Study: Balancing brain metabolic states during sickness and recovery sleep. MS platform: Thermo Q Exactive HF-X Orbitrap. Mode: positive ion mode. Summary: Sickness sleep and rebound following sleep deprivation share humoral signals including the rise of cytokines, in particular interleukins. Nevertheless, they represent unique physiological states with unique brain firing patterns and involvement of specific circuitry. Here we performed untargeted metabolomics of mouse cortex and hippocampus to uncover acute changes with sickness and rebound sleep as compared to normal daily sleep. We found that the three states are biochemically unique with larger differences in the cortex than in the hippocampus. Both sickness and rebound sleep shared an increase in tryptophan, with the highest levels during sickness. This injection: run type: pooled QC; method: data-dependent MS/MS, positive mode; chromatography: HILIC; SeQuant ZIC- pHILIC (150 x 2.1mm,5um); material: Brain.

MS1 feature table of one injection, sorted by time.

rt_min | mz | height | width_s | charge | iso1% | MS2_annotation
4.72 | 128.107 | 9.8e6 | 12 | - | - | C7H14NO+
4.72 | 114.091 | 9.5e6 | 12 | - | - |
4.78 | 128.107 | 9.1e6 | 4 | - | - | C7H14NO+
4.85 | 121.072 | 2.0e7 | 3 | - | - |
4.91 | 121.072 | 3.8e7 | 4 | - | - |
4.94 | 137.046 | 2.0e7 | 4 | - | - |
5.00 | 121.072 | 6.1e7 | 9 | 1 | 2 |
5.00 | 137.046 | 3.0e7 | 3 | - | - |
5.01 | 137.046 | 3.8e7 | 3 | - | - |
5.01 | 124.087 | 9.5e6 | 9 | - | - |
5.04 | 137.046 | 4.4e7 | 3 | 1 | 6 |
5.07 | 128.107 | 9.2e6 | 7 | - | - | C7H14NO+
5.11 | 124.087 | 1.0e7 | 3 | - | - |
5.14 | 137.046 | 5.7e7 | 12 | 1 | 5 |
5.14 | 176.113 | 4.6e7 | 6 | - | - |
5.14 | 129.105 | 1.5e7 | 6 | - | - |
5.21 | 120.081 | 1.8e7 | 6 | 1 | 8 | C8H10N+
5.22 | 166.086 | 4.1e7 | 12 | 1 | 10 | C9H11NO2 [M+H]+
5.24 | 129.105 | 2.5e7 | 7 | - | - |
5.24 | 120.081 | 1.8e7 | 6 | 1 | 8 | C8H10N+
5.24 | 128.107 | 1.1e7 | 16 | - | - | C7H14NO+
5.25 | 176.113 | 6.6e7 | 13 | 1 | 0 |
5.25 | 124.087 | 1.1e7 | 21 | - | - |
5.25 | 114.091 | 9.8e6 | 14 | - | - |
5.26 | 137.046 | 4.9e7 | 8 | - | - |
5.28 | 129.104 | 2.4e7 | 9 | - | - |
5.29 | 114.091 | 9.6e6 | 9 | - | - |
5.44 | 124.087 | 1.1e7 | 10 | - | - |
5.60 | 124.087 | 9.1e6 | 37 | - | - |
5.62 | 118.086 | 1.1e7 | 14 | - | - |
5.64 | 114.091 | 9.4e6 | 21 | - | - | C6H12NO+
5.74 | 212.095 | 5.4e7 | 35 | - | - |
5.78 | 132.102 | 8.6e6 | 9 | - | - |
5.80 | 118.086 | 2.6e7 | 5 | - | - |
5.83 | 132.102 | 2.1e7 | 4 | - | - |
5.83 | 139.119 | 9.1e6 | 5 | - | - |
5.87 | 118.086 | 3.8e7 | 8 | 1 | 5 |
5.89 | 139.119 | 2.1e7 | 3 | - | - |
5.90 | 132.102 | 3.4e7 | 5 | - | - |
5.93 | 104.070 | 9.6e6 | 15 | - | - |
5.93 | 114.091 | 9.2e6 | 22 | - | - |
5.95 | 118.086 | 6.7e7 | 7 | - | - |
5.98 | 212.095 | 7.6e7 | 13 | - | - |
5.98 | 132.102 | 5.3e7 | 12 | 1 | 0 | C6H14NO2+
5.98 | 194.084 | 8.1e6 | 15 | - | - |
5.99 | 139.119 | 4.3e7 | 12 | - | - |
6.01 | 104.070 | 1.0e7 | 9 | - | - |
6.02 | 118.086 | 8.6e7 | 7 | 1 | 5 |
6.04 | 204.123 | 2.8e8 | 15 | 1 | 10 | C9H18NO4+
6.13 | 137.046 | 1.6e7 | 3 | - | - |
6.15 | 118.086 | 3.7e7 | 5 | - | - |
6.21 | 137.046 | 7.1e7 | 6 | - | - |
6.24 | 139.119 | 2.7e7 | 10 | - | - |
6.26 | 137.046 | 1.4e8 | 9 | - | - |
6.26 | 269.088 | 3.1e7 | 6 | - | - |
6.32 | 137.046 | 1.3e8 | 8 | - | - |
6.32 | 132.102 | 2.8e7 | 8 | - | - |
6.33 | 139.119 | 4.3e7 | 7 | - | - |
6.35 | 92.110 | 9.8e6 | 9 | - | - |
6.35 | 114.091 | 9.5e6 | 10 | - | - |
6.38 | 104.070 | 1.1e7 | 7 | - | - |
6.43 | 156.072 | 3.1e7 | 5 | - | - |
6.47 | 194.084 | 9.4e6 | 40 | - | - |
6.47 | 171.113 | 8.7e6 | 36 | - | - |
6.49 | 104.070 | 1.1e7 | 7 | - | - |
6.49 | 114.091 | 8.8e6 | 5 | - | - |
6.50 | 150.058 | 3.0e7 | 7 | - | - |
6.53 | 156.072 | 5.7e7 | 6 | - | - |
6.53 | 138.055 | 9.1e6 | 10 | 1 | 7 |
6.53 | 138.049 | 8.9e6 | 25 | - | - |
6.59 | 118.086 | 8.1e6 | 8 | - | - |
6.70 | 212.095 | 9.3e7 | 39 | - | - |
6.73 | 104.071 | 9.8e6 | 6 | - | - |
6.77 | 104.070 | 1.1e7 | 4 | - | - |
6.77 | 171.113 | 8.7e6 | 7 | - | - |
6.79 | 114.091 | 8.5e6 | 17 | - | - |
6.79 | 118.086 | 8.3e6 | 14 | - | - |
6.80 | 112.050 | 1.0e7 | 4 | - | - |
6.84 | 104.070 | 1.2e7 | 9 | - | - |
6.86 | 112.050 | 1.7e7 | 3 | 1 | 4 |
6.86 | 188.070 | 1.4e7 | 10 | 1 | 12 |
6.87 | 205.097 | 1.5e7 | 10 | 1 | 11 | C11H13N2O2+
6.87 | 244.093 | 1.3e7 | 9 | 1 | 9 |
6.89 | 112.050 | 1.8e7 | 5 | 1 | 4 |
6.93 | 212.095 | 1.1e8 | 16 | - | - |
6.93 | 112.050 | 1.5e7 | 5 | - | - |
6.93 | 118.086 | 8.8e6 | 5 | - | - |
6.93 | 171.113 | 8.0e6 | 5 | - | - |
6.98 | 118.086 | 1.2e7 | 3 | - | - |
7.08 | 212.095 | 1.3e8 | 6 | - | - |
7.08 | 124.100 | 3.0e7 | 4 | - | - |
7.11 | 118.086 | 5.7e7 | 12 | - | - |
7.13 | 118.086 | 5.7e7 | 3 | 1 | 5 |
7.13 | 124.100 | 3.8e7 | 8 | - | - |
7.15 | 171.113 | 8.2e6 | 4 | - | - |
7.16 | 194.084 | 1.0e7 | 30 | - | - |
7.16 | 130.086 | 9.3e6 | 5 | 1 | 6 |
7.19 | 116.071 | 1.0e7 | 3 | - | - |
7.19 | 167.154 | 8.3e6 | 8 | - | - | C10H19N2+
7.23 | 104.070 | 1.3e7 | 12 | - | - |
7.26 | 116.070 | 7.2e7 | 3 | 1 | 3 |
7.27 | 122.084 | 7.9e7 | 5 | - | - |
7.30 | 171.113 | 8.0e6 | 10 | - | - |
7.31 | 167.154 | 1.0e7 | 13 | 1 | 9 | C10H19N2+
7.37 | 212.095 | 1.2e8 | 16 | - | - |
7.37 | 118.086 | 1.6e7 | 11 | - | - |
7.37 | 194.084 | 1.2e7 | 20 | - | - |
7.37 | 204.123 | 8.3e6 | 3 | - | - | C9H18NO4+
7.38 | 116.070 | 2.8e8 | 4 | 1 | 0 |
7.38 | 122.084 | 2.2e8 | 7 | 1 | 0 |
7.38 | 117.074 | 1.6e7 | 11 | 1 | 7 |
7.38 | 70.065 | 9.1e6 | 6 | 1 | 5 |
7.39 | 114.091 | 9.4e6 | 16 | - | - |
7.42 | 116.070 | 2.2e8 | 5 | - | - |
7.42 | 104.070 | 1.3e7 | 11 | - | - |
7.48 | 162.112 | 1.9e7 | 2 | - | - |
7.48 | 104.070 | 1.6e7 | 3 | - | - |
7.55 | 114.091 | 8.7e6 | 4 | - | - |
7.57 | 139.123 | 1.2e7 | 18 | - | - | C8H15N2+
7.61 | 152.057 | 8.6e6 | 10 | 1 | 5 | C5H6N5O+
7.64 | 114.091 | 8.7e6 | 4 | - | - |
7.67 | 139.123 | 1.0e7 | 3 | - | - | C8H15N2+
7.68 | 104.070 | 1.9e7 | 16 | - | - |
7.70 | 162.112 | 5.6e8 | 11 | 1 | 8 | C7H16NO3+
7.74 | 182.081 | 5.0e7 | 10 | 1 | 11 | C9H12NO3+
7.74 | 184.088 | 4.9e7 | 10 | 1 | 7 |
7.74 | 139.123 | 1.1e7 | 4 | 1 | 8 | C8H15N2+
7.74 | 138.082 | 9.4e6 | 5 | 1 | 5 |
7.75 | 212.095 | 1.4e8 | 37 | - | - |
7.75 | 192.108 | 6.0e7 | 10 | - | - |
7.75 | 161.092 | 2.7e7 | 8 | - | - |
7.75 | 145.099 | 1.1e7 | 10 | - | - |
7.75 | 174.085 | 9.0e6 | 6 | - | - |
7.76 | 160.133 | 3.3e7 | 11 | 1 | 7 | C8H18NO2+
7.76 | 138.082 | 9.0e6 | 9 | 1 | 5 |
7.76 | 165.054 | 9.0e6 | 6 | 1 | 11 |
7.78 | 146.117 | 5.2e7 | 7 | 1 | 8 |
7.78 | 114.091 | 9.2e6 | 26 | - | - |
7.80 | 146.117 | 5.6e7 | 9 | 1 | 7 |
7.86 | 104.070 | 1.9e7 | 4 | - | - |
7.92 | 104.070 | 2.4e7 | 8 | - | - |
7.97 | 139.123 | 1.2e7 | 24 | - | - | C8H15N2+
7.99 | 118.086 | 9.8e6 | 4 | - | - |
8.00 | 175.108 | 1.7e7 | 10 | 1 | 7 |
8.02 | 118.086 | 1.0e7 | 21 | - | - |
8.05 | 104.070 | 2.4e7 | 9 | - | - |
8.07 | 122.081 | 1.0e7 | 9 | - | - |
8.09 | 310.113 | 1.9e7 | 10 | 1 | 11 |
8.10 | 274.092 | 1.4e7 | 10 | 1 | 10 | C11H16NO7+
8.10 | 332.095 | 8.7e6 | 11 | 1 | 11 | N-acetylneuraminate, C11H19NO9 [M+Na]+
8.19 | 212.095 | 1.1e8 | 7 | - | - |
8.19 | 104.070 | 2.2e7 | 4 | - | - |
8.22 | 114.091 | 9.2e6 | 7 | - | - |
8.29 | 120.065 | 3.1e7 | 3 | - | - | C4H10NO3+
8.29 | 104.070 | 2.6e7 | 7 | 1 | 5 |
8.33 | 120.065 | 1.0e8 | 3 | - | - | C4H10NO3+
8.34 | 192.050 | 8.3e6 | 16 | 1 | 7 | C6H10NO6+
8.37 | 102.055 | 1.6e7 | 4 | - | - |
8.40 | 212.095 | 1.5e8 | 18 | 1 | 8 |
8.40 | 120.065 | 1.4e8 | 2 | 1 | 0 | C4H10NO3+
8.41 | 126.022 | 9.6e7 | 2 | - | - | C2H8NO3S+
8.42 | 120.065 | 1.3e8 | 7 | 1 | 0 | C4H10NO3+
8.46 | 126.022 | 3.7e8 | 3 | 1 | 0 | C2H8NO3S+
8.53 | 104.107 | 4.4e7 | 5 | - | - | C5H14NO+
8.54 | 126.022 | 8.7e8 | 7 | 1 | 2 | C2H8NO3S+
8.54 | 251.036 | 9.9e7 | 10 | - | - | C4H15N2O6S2+
8.54 | 501.065 | 8.6e6 | 11 | - | - |
8.54 | 253.032 | 8.5e6 | 10 | - | - |
8.55 | 258.101 | 2.1e7 | 5 | - | - |
8.55 | 258.116 | 1.6e7 | 9 | 1 | 13 |
8.55 | 167.048 | 1.3e7 | 12 | - | - | C4H11N2O3S+
8.56 | 143.048 | 3.4e7 | 7 | - | - |
8.59 | 126.022 | 9.0e8 | 5 | 1 | 0 |
8.59 | 104.107 | 6.3e7 | 3 | 1 | 5 | C5H14NO+
8.59 | 184.073 | 2.5e7 | 9 | 1 | 6 |
8.59 | 362.083 | 1.9e7 | 10 | - | - |
8.59 | 259.107 | 9.3e6 | 9 | - | - |
8.60 | 258.110 | 2.9e9 | 9 | 1 | 9 |
8.60 | 284.106 | 1.4e7 | 9 | - | - |
8.60 | 262.102 | 1.4e7 | 7 | 2 | 25 |
8.63 | 133.074 | 1.8e7 | 3 | - | - |
8.63 | 132.088 | 8.6e6 | 3 | - | - |
8.65 | 90.055 | 3.6e7 | 3 | - | - |
8.66 | 132.064 | 1.5e7 | 4 | - | - | C5H10NO3+
8.68 | 132.065 | 4.1e7 | 3 | - | - | C5H10NO3+
8.70 | 133.074 | 6.9e7 | 5 | - | - |
8.70 | 90.055 | 6.2e7 | 3 | - | - |
8.70 | 132.088 | 4.4e7 | 3 | - | - |
8.70 | 132.073 | 1.4e7 | 9 | - | - |
8.71 | 132.064 | 6.0e7 | 4 | 1 | 6 | C5H10NO3+
8.71 | 132.073 | 4.5e7 | 5 | - | - |
8.71 | 132.072 | 1.3e7 | 3 | - | - |
8.71 | 132.085 | 9.8e6 | 5 | - | - |
8.74 | 132.089 | 6.6e7 | 2 | - | - |
8.74 | 114.066 | 2.8e7 | 7 | 1 | 5 |
8.74 | 132.063 | 2.7e7 | 4 | 1 | 13 |
8.74 | 132.083 | 9.1e6 | 16 | - | - |
8.76 | 133.074 | 7.7e7 | 5 | - | - |
8.76 | 132.064 | 6.3e7 | 9 | - | - | C5H10NO3+
8.76 | 132.089 | 6.0e7 | 4 | - | - |
8.76 | 132.074 | 5.6e7 | 9 | 1 | 5 |
8.76 | 132.519 | 1.6e7 | 5 | - | - |
8.76 | 131.637 | 1.4e7 | 6 | - | - |
8.76 | 132.520 | 1.2e7 | 9 | - | - |
8.76 | 131.635 | 1.2e7 | 9 | - | - |
8.77 | 90.055 | 6.9e7 | 10 | 1 | 4 |
8.77 | 132.104 | 8.8e6 | 8 | - | - |
8.78 | 263.146 | 1.6e8 | 8 | 1 | 9 |
8.79 | 348.070 | 1.9e8 | 11 | 1 | 10 |
8.79 | 132.079 | 5.9e7 | 7 | - | - |
8.79 | 132.081 | 1.8e7 | 5 | - | - |
8.80 | 136.062 | 9.7e6 | 10 | - | - |
8.81 | 132.089 | 5.7e7 | 6 | 1 | 6 |
8.81 | 132.068 | 1.6e7 | 6 | - | - |
8.81 | 132.070 | 1.1e7 | 7 | - | - |
8.82 | 132.085 | 1.4e7 | 4 | - | - |
8.87 | 132.065 | 2.9e7 | 3 | - | - | C5H10NO3+
8.87 | 132.080 | 2.3e7 | 11 | 1 | 12 |
8.88 | 132.089 | 3.6e7 | 4 | - | - |
8.88 | 132.090 | 1.2e7 | 3 | - | - |
8.89 | 129.066 | 9.4e7 | 6 | 1 | 5 |
8.90 | 130.050 | 1.5e8 | 2 | 1 | 7 |
8.90 | 212.095 | 5.5e7 | 4 | 1 | 5 |
8.90 | 217.129 | 9.3e6 | 5 | 1 | 9 |
8.94 | 84.044 | 9.6e7 | 4 | - | - | C4H6NO+
8.94 | 332.561 | 4.4e7 | 7 | 2 | 23 |
8.94 | 258.110 | 1.4e7 | 11 | 1 | 8 |
8.94 | 148.060 | 1.2e7 | 3 | - | - | C5H10NO4+
8.95 | 308.090 | 3.8e8 | 9 | 1 | 11 |
8.95 | 664.115 | 4.7e7 | 9 | 1 | 22 |
8.98 | 84.044 | 1.6e8 | 2 | - | - |
8.98 | 147.091 | 1.3e7 | 3 | 1 | 8 |
8.98 | 147.072 | 8.1e6 | 6 | - | - |
8.99 | 147.073 | 1.0e7 | 6 | - | - |
9.00 | 147.090 | 1.9e7 | 4 | 1 | 6 |
9.00 | 147.061 | 1.1e7 | 5 | - | - |
9.01 | 101.071 | 2.3e7 | 9 | 1 | 3 |
9.02 | 130.050 | 9.3e8 | 4 | 1 | 6 |
9.02 | 84.044 | 2.0e8 | 4 | 1 | 6 |
9.02 | 148.079 | 1.4e8 | 6 | 1 | 2 |
9.02 | 147.073 | 1.5e7 | 8 | - | - |
9.02 | 293.145 | 9.4e6 | 7 | 1 | 10 |
9.03 | 147.080 | 2.3e7 | 5 | 1 | 17 |
9.03 | 147.080 | 2.0e7 | 6 | 1 | 20 |
9.05 | 130.050 | 1.1e9 | 7 | 1 | 0 |
9.05 | 147.091 | 1.9e7 | 4 | 1 | 6 |
9.06 | 148.060 | 6.6e8 | 5 | 1 | 0 |
9.06 | 84.044 | 2.0e8 | 3 | 1 | 6 |
9.06 | 148.079 | 1.1e8 | 4 | - | - |
9.06 | 86.060 | 1.4e7 | 3 | - | - |
9.07 | 104.070 | 1.5e8 | 3 | 1 | 5 |
9.07 | 147.062 | 1.6e7 | 9 | 1 | 11 |
9.07 | 190.071 | 9.8e6 | 8 | 1 | 10 |
9.08 | 130.052 | 2.3e7 | 7 | 1 | 2 |
9.09 | 84.044 | 1.8e8 | 5 | - | - |
9.09 | 87.044 | 4.1e7 | 3 | - | - |
9.11 | 148.060 | 1.0e9 | 7 | 1 | 6 |
9.11 | 86.060 | 1.2e8 | 5 | - | - | C4H8NO+
9.11 | 102.055 | 3.6e7 | 9 | 1 | 4 |
9.12 | 104.070 | 5.4e8 | 4 | - | - |
9.12 | 87.044 | 9.1e7 | 2 | - | - |
9.12 | 212.095 | 6.8e7 | 27 | - | - |
9.12 | 158.154 | 2.0e7 | 5 | - | - |
9.14 | 104.070 | 7.9e8 | 4 | - | - |
9.15 | 86.060 | 1.3e8 | 3 | - | - | C4H8NO+
9.17 | 104.070 | 8.8e8 | 9 | 1 | 5 |
9.17 | 148.060 | 7.3e8 | 6 | - | - |
9.17 | 87.044 | 1.2e8 | 7 | 1 | 4 |
9.19 | 86.060 | 1.3e8 | 7 | 1 | 5 | C4H8NO+
9.19 | 69.033 | 1.3e7 | 8 | - | - |
9.20 | 104.073 | 8.9e6 | 8 | - | - |
9.20 | 104.079 | 8.2e6 | 7 | 1 | 4 |
9.21 | 84.044 | 2.1e7 | 8 | - | - |
9.21 | 134.045 | 1.0e7 | 2 | - | - |
9.24 | 184.073 | 9.0e8 | 11 | 1 | 6 | C7H15KNO2+
9.24 | 146.117 | 7.5e7 | 10 | 1 | 7 |
9.24 | 158.154 | 4.7e7 | 18 | 1 | 8 |
9.24 | 367.139 | 1.3e7 | 6 | 1 | 10 | C10H29N2O8P2+
9.24 | 176.103 | 1.0e7 | 7 | 1 | 8 |
9.25 | 134.045 | 7.5e7 | 2 | - | - |
9.25 | 88.039 | 1.4e7 | 2 | - | - | C3H6NO2+
9.30 | 116.034 | 1.1e7 | 4 | - | - | C4H6NO3+
9.31 | 106.050 | 6.6e7 | 4 | - | - | C3H8NO3+
9.31 | 74.024 | 8.6e6 | 4 | - | - |
9.33 | 88.039 | 6.9e7 | 4 | 1 | 3 |
9.34 | 176.055 | 9.0e8 | 7 | 1 | 7 |
9.34 | 158.045 | 1.7e8 | 10 | 1 | 6 |
9.34 | 180.069 | 9.8e6 | 7 | - | - |
9.35 | 106.050 | 8.4e7 | 3 | 1 | 3 |
9.35 | 216.063 | 8.1e7 | 8 | 1 | 5 |
9.35 | 227.114 | 4.0e7 | 4 | - | - |
9.36 | 135.048 | 1.9e7 | 6 | - | - |
9.36 | 76.039 | 1.2e7 | 3 | - | - |
9.36 | 74.024 | 1.0e7 | 5 | - | - |
9.37 | 134.045 | 4.5e8 | 4 | 1 | 4 |
9.37 | 104.071 | 3.1e7 | 7 | - | - |
9.37 | 116.034 | 1.5e7 | 7 | 1 | 6 |
9.37 | 198.037 | 1.3e7 | 10 | 1 | 6 |
9.39 | 309.092 | 2.2e7 | 7 | 1 | 10 |
9.39 | 281.097 | 9.4e6 | 8 | - | - |
9.40 | 130.050 | 3.9e7 | 10 | - | - |
9.40 | 76.039 | 1.1e7 | 5 | - | - |
9.41 | 227.114 | 5.2e7 | 5 | 1 | 9 |
9.42 | 118.061 | 9.0e6 | 3 | - | - |
9.42 | 262.050 | 8.0e6 | 35 | - | - |
9.44 | 114.091 | 1.0e7 | 40 | - | - |
9.49 | 118.061 | 2.5e7 | 6 | 1 | 3 | C3H8N3O2+
9.52 | 173.021 | 2.1e7 | 8 | 1 | 3 |
9.52 | 98.984 | 1.2e7 | 6 | - | - | H4O4P+
9.56 | 176.103 | 3.1e7 | 8 | 1 | 6 |
9.56 | 276.119 | 2.2e7 | 8 | 1 | 11 | C10H18N3O6+
9.57 | 489.114 | 1.9e7 | 8 | 1 | 14 |
9.57 | 104.071 | 1.4e7 | 4 | - | - |
9.59 | 325.043 | 1.3e7 | 8 | 1 | 9 |
9.65 | 110.071 | 2.0e7 | 4 | 1 | 5 | C5H8N3+
9.67 | 560.078 | 1.9e7 | 8 | 1 | 16 | C15H24N5O14P2+
9.67 | 104.070 | 1.3e7 | 9 | - | - |
9.67 | 114.091 | 1.1e7 | 15 | - | - |
9.68 | 241.129 | 8.3e7 | 8 | 1 | 11 | C10H16N4O3 [M+H]+
9.69 | 110.071 | 2.0e7 | 6 | 1 | 5 | C5H8N3+
9.76 | 212.043 | 4.2e7 | 7 | 1 | 4 |
9.79 | 232.129 | 1.9e7 | 8 | 1 | 9 |
9.79 | 104.071 | 1.1e7 | 9 | - | - |
9.83 | 212.095 | 1.0e8 | 162 | 1 | 7 |
9.83 | 428.036 | 6.0e7 | 8 | 1 | 10 | C10H16N5O10P2+
9.83 | 130.050 | 9.2e6 | 3 | - | - |
9.86 | 349.054 | 1.4e7 | 8 | 1 | 10 | C10H14N4O8P+
9.88 | 399.144 | 1.3e7 | 8 | 1 | 15 | S-adenosyl-L-methionine, C15H23N6O5S [M]+
9.88 | 137.046 | 1.1e7 | 8 | 1 | 5 |
9.89 | 142.026 | 5.6e7 | 5 | - | - |
9.89 | 130.050 | 8.8e6 | 7 | - | - |
9.90 | 165.088 | 1.3e7 | 30 | - | - |
9.92 | 104.071 | 9.4e6 | 12 | - | - |
9.96 | 142.026 | 8.8e7 | 9 | 1 | 0 |
9.96 | 283.045 | 1.6e7 | 8 | 1 | 4 |
9.97 | 114.091 | 1.1e7 | 21 | - | - |
9.99 | 98.984 | 1.1e7 | 3 | - | - |
10.06 | 279.047 | 2.1e7 | 5 | 1 | 6 |
10.08 | 198.097 | 3.0e7 | 8 | 1 | 6 |
10.13 | 104.071 | 8.0e6 | 3 | - | - |
10.15 | 233.113 | 8.1e6 | 8 | 1 | 9 |
10.19 | 233.149 | 1.2e7 | 3 | - | - |
10.23 | 114.091 | 9.9e6 | 9 | - | - |
10.26 | 447.067 | 8.0e6 | 8 | 1 | 11 |
10.38 | 114.091 | 9.0e6 | 3 | - | - |
10.45 | 405.009 | 8.2e6 | 9 | 1 | 9 | C9H15N2O12P2+
10.49 | 114.091 | 1.0e7 | 4 | - | - |
10.52 | 114.091 | 1.0e7 | 4 | - | - |
10.54 | 508.003 | 1.2e7 | 8 | 1 | 11 |
10.54 | 104.071 | 9.2e6 | 25 | - | - |
10.57 | 364.065 | 2.5e7 | 9 | 1 | 11 |
10.57 | 114.091 | 9.8e6 | 3 | - | - |
10.65 | 114.091 | 9.5e6 | 4 | - | - |
10.69 | 277.103 | 1.7e7 | 7 | 1 | 10 |
10.78 | 305.097 | 6.5e7 | 6 | 1 | 12 |
10.78 | 148.060 | 1.9e7 | 6 | 1 | 4 |
10.80 | 114.091 | 1.1e7 | 13 | - | - |
10.85 | 199.987 | 1.8e7 | 10 | 1 | 4 |
10.85 | 280.993 | 9.7e6 | 20 | - | - |
10.86 | 158.961 | 3.0e7 | 16 | - | - | CH5O5P2+
10.88 | 176.971 | 1.1e9 | 14 | 1 | 0 |
10.88 | 352.935 | 6.0e8 | 12 | 1 | 2 |
10.88 | 193.998 | 4.1e8 | 18 | 1 | 1 |
10.88 | 528.899 | 8.4e7 | 12 | 1 | 4 |
10.88 | 177.974 | 1.2e7 | 17 | - | - |
10.88 | 98.984 | 1.0e7 | 6 | - | - |
10.88 | 369.961 | 9.7e6 | 12 | - | - |
10.89 | 217.998 | 6.0e7 | 14 | 1 | 3 |
10.89 | 704.862 | 2.0e7 | 12 | 1 | 6 |
10.90 | 176.966 | 8.4e6 | 14 | - | - |
10.94 | 178.975 | 1.1e7 | 14 | - | - |
10.95 | 307.083 | 1.2e7 | 8 | 2 | 23 |
11.04 | 217.998 | 4.1e7 | 10 | - | - |
11.08 | 199.987 | 1.0e7 | 6 | - | - |
11.14 | 114.091 | 1.2e7 | 16 | - | - |
11.16 | 104.107 | 2.3e7 | 3 | - | - |
11.20 | 104.107 | 5.1e7 | 3 | - | - |
11.23 | 104.107 | 1.2e8 | 3 | - | - |
11.29 | 104.107 | 2.2e8 | 3 | 1 | 0 |
11.33 | 104.107 | 2.5e8 | 8 | 1 | 0 |
11.33 | 105.110 | 1.4e7 | 10 | 1 | 2 |
11.41 | 210.061 | 8.2e6 | 5 | 1 | 6 |
11.55 | 114.091 | 1.1e7 | 41 | - | - | C6H12NO+
11.86 | 114.091 | 1.2e7 | 14 | - | - | C6H12NO+
12.21 | 189.160 | 2.7e7 | 5 | 1 | 9 |
12.30 | 114.091 | 1.1e7 | 12 | - | - | C6H12NO+
12.30 | 149.023 | 1.0e7 | 253 | - | - |
12.40 | 193.998 | 6.1e7 | 22 | - | - |
12.48 | 217.998 | 1.1e7 | 14 | - | - |
12.55 | 118.086 | 8.1e6 | 16 | - | - |
12.58 | 176.971 | 1.4e8 | 3 | - | - |
12.63 | 212.095 | 5.3e7 | 13 | - | - |
12.63 | 217.998 | 8.2e6 | 9 | - | - |
12.87 | 246.181 | 8.6e6 | 10 | 1 | 10 |
12.89 | 161.128 | 8.2e6 | 11 | 1 | 7 | C7H17N2O2+
12.94 | 217.998 | 8.6e6 | 13 | - | - |
12.96 | 114.091 | 1.2e7 | 5 | - | - |
12.97 | 176.971 | 1.4e8 | 36 | - | - |
13.00 | 193.998 | 5.5e7 | 44 | - | - |
13.09 | 114.091 | 1.1e7 | 15 | - | - |
